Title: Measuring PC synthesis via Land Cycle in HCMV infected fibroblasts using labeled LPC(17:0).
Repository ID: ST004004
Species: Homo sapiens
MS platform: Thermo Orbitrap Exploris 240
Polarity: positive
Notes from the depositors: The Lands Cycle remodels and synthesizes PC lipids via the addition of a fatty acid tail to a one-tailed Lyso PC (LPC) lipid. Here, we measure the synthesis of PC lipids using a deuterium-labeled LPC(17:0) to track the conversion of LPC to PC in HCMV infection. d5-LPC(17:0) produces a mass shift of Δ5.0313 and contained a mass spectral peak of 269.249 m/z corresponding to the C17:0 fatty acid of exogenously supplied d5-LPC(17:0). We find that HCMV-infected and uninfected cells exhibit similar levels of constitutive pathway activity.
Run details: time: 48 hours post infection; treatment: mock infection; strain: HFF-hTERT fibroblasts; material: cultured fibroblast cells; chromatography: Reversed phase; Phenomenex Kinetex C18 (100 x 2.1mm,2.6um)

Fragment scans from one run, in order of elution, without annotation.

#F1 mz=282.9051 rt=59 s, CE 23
263.1280:94 / 143.1483:100 / 139.0338:80 / 59.0206:81 / 54.0442:88

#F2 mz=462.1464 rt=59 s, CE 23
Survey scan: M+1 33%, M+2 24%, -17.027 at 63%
202.0901:100 / 192.7690:59 / 97.9427:64 / 60.9684:57

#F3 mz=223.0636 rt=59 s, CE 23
223.0637:100 / 218.1185:13 / 60.0201:13 / 58.9634:13

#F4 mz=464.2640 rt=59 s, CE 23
422.3216:78 / 392.2322:75 / 285.4895:89 / 283.2018:76 / 207.4961:100 / 160.4104:74 / 72.6399:77 / 65.2720:79 / 60.8451:73 / 60.5063:79

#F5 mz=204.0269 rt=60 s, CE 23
204.0272:100 / 121.9031:11

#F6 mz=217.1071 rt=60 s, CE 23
217.1064:100 / 155.0704:31 / 65.0421:15

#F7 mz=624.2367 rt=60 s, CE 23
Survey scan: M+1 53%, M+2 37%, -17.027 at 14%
377.7737:100 / 219.8595:88 / 128.0440:85 / 124.1379:84 / 118.1127:87 / 90.9088:89 / 88.0274:79

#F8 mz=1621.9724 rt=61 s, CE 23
1621.9535:100 / 1529.0529:18 / 1406.9529:15 / 1312.7031:15 / 853.0383:15 / 659.2948:16 / 552.6695:17 / 391.1764:15 / 270.0638:15 / 228.3380:17

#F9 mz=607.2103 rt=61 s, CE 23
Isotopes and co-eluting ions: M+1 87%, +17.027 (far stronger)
316.9927:68 / 313.2115:57 / 202.0655:100 / 180.8478:59 / 100.9166:63 / 84.0477:61

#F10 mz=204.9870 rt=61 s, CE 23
204.9870:100 / 103.9472:10 / 88.9780:17

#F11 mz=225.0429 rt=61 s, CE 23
225.0430:100 / 186.9342:25 / 181.9715:23 / 175.1796:25 / 146.8097:23 / 146.0541:23

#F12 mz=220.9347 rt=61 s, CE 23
148.8231:25 / 90.9767:100 / 88.9780:33 / 67.0589:27 / 59.0554:22 / 52.0538:31

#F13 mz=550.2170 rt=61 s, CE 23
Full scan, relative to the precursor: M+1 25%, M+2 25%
482.3310:87 / 292.8499:80 / 200.0809:85 / 128.6080:100 / 63.7170:86

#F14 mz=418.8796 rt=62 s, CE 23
202.0658:100 / 134.7439:84 / 127.2163:58 / 88.6545:55 / 84.7142:59 / 82.2803:59 / 72.4940:65 / 71.2614:61 / 63.6471:63

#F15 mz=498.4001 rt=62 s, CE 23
419.3773:100 / 163.9211:93 / 73.0230:85 / 55.0478:98

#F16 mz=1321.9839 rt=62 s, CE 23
1321.9861:100 / 1006.0018:13 / 944.9410:13 / 629.0912:12 / 490.7723:12 / 353.3545:12 / 222.0679:11

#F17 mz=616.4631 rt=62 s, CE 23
553.9189:61 / 520.4387:65 / 242.9402:57 / 211.0591:57 / 202.0658:100 / 119.0797:63 / 83.9249:61 / 68.9793:59

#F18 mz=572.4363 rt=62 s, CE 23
502.3767:79 / 494.7895:86 / 186.0542:94 / 142.1702:94 / 127.0514:100 / 101.8536:79

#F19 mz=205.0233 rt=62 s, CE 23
205.0232:100 / 186.0424:9 / 83.1111:9 / 80.0722:9

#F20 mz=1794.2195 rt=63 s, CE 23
1083.5638:90 / 1020.7968:82 / 623.6917:83 / 587.9332:100 / 539.8256:88 / 306.5053:71 / 255.7277:86 / 178.0472:84 / 161.5604:86 / 152.3288:90

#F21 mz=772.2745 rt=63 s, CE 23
737.4445:61 / 692.1622:67 / 632.4792:60 / 608.6588:57 / 466.0415:55 / 348.9757:53 / 260.7643:53 / 239.0956:70 / 105.9592:70 / 80.9479:100

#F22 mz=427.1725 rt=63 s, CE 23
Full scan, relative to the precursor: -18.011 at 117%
427.1733:100 / 378.2992:16 / 202.0656:21 / 55.9465:16

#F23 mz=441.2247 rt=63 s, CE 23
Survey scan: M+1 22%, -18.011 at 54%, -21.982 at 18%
441.2246:100 / 401.7341:4 / 103.0844:5

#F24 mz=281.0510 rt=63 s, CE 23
281.0517:100 / 211.9540:33 / 144.9702:33 / 102.1373:29 / 50.0710:29

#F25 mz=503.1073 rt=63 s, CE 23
415.0366:67 / 359.0294:19 / 299.0614:100 / 281.0512:20 / 167.0557:36 / 153.0775:19 / 149.0448:22 / 103.0566:16 / 73.0468:20

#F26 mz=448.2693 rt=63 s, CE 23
356.2456:97 / 288.7673:88 / 245.8367:94 / 210.0324:88 / 209.8281:100 / 122.0423:98 / 93.1083:92

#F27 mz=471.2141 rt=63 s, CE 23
471.2155:100 / 365.6637:17 / 349.3680:21 / 240.0011:19 / 203.1055:18 / 116.0123:19 / 104.0675:18

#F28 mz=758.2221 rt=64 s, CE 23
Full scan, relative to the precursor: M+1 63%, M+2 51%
503.1067:58 / 429.0885:84 / 415.0365:42 / 359.0285:44 / 355.0700:42 / 299.0617:100 / 281.0516:35 / 239.0940:17 / 221.0842:17 / 149.0454:13

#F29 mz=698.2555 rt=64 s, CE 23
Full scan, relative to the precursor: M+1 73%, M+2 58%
493.5756:39 / 378.8232:40 / 369.1218:100 / 325.0539:39 / 304.1598:44 / 295.1031:92 / 239.0951:84 / 221.0850:81 / 176.8696:39 / 106.1145:43

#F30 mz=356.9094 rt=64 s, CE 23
194.9893:87 / 137.0938:84 / 127.8738:100 / 103.9723:96 / 51.0559:83 / 51.0339:98
